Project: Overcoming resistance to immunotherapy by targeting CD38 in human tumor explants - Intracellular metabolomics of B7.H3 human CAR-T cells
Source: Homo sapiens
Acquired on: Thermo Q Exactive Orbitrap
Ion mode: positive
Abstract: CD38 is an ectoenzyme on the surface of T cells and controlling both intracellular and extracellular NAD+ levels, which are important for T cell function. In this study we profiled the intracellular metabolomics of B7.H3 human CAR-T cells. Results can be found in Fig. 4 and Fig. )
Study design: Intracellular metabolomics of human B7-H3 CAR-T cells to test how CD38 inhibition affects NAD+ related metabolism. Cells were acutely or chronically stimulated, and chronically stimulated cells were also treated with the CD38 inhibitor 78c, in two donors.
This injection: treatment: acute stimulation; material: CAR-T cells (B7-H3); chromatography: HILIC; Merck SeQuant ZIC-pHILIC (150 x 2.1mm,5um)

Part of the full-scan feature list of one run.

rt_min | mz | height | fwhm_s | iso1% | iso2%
9.93 | 212.165 | 2.8e5 | 23 | - | -
9.93 | 182.093 | 2.4e5 | 21 | - | -
9.95 | 815.602 | 6.2e5 | 8 | - | -
9.95 | 232.093 | 5.0e5 | 27 | - | -
9.95 | 337.135 | 4.8e5 | 8 | - | -
9.95 | 113.071 | 4.3e5 | 21 | - | -
9.95 | 184.097 | 4.0e5 | 6 | - | -
9.97 | 256.093 | 1.3e6 | 30 | - | -
9.97 | 504.181 | 3.1e5 | 12 | - | -
9.99 | 560.080 | 2.0e6 | 12 | 20 | -
9.99 | 160.108 | 1.1e6 | 35 | - | -
9.99 | 164.056 | 5.5e5 | 21 | - | -
9.99 | 306.130 | 3.9e5 | 24 | - | -
9.99 | 482.198 | 3.0e5 | 10 | - | -
9.99 | 582.062 | 2.9e5 | 7 | - | -
10.01 | 212.065 | 1.5e6 | 14 | - | -
10.01 | 142.098 | 9.0e5 | 27 | - | -
10.01 | 263.088 | 8.9e5 | 13 | - | -
10.01 | 130.098 | 5.7e5 | 28 | - | -
10.01 | 178.009 | 5.0e5 | 9 | - | -
10.01 | 358.123 | 4.0e5 | 16 | - | -
10.01 | 271.104 | 3.4e5 | 15 | - | -
10.01 | 307.064 | 3.0e5 | 9 | - | -
10.01 | 297.069 | 2.7e5 | 7 | - | -
10.01 | 123.079 | 2.5e5 | 29 | - | -
10.03 | 190.082 | 1.0e6 | 15 | - | -
10.03 | 183.125 | 6.8e5 | 44 | - | -
10.03 | 336.140 | 3.4e5 | 10 | - | -
10.03 | 214.083 | 2.9e5 | 20 | - | -
10.03 | 199.044 | 2.8e5 | 8 | - | -
10.05 | 88.039 | 1.1e6 | 9 | - | -
10.05 | 357.141 | 1.0e6 | 17 | 14 | -
10.05 | 220.082 | 6.2e5 | 17 | - | -
10.05 | 228.038 | 6.2e5 | 16 | - | -
10.05 | 339.130 | 5.9e5 | 17 | - | -
10.05 | 116.034 | 4.9e5 | 8 | - | -
10.05 | 274.116 | 2.4e5 | 14 | - | -
10.05 | 183.020 | 2.4e5 | 9 | - | -
10.07 | 275.087 | 1.5e6 | 19 | 14 | -
10.07 | 92.047 | 4.9e5 | 9 | - | -
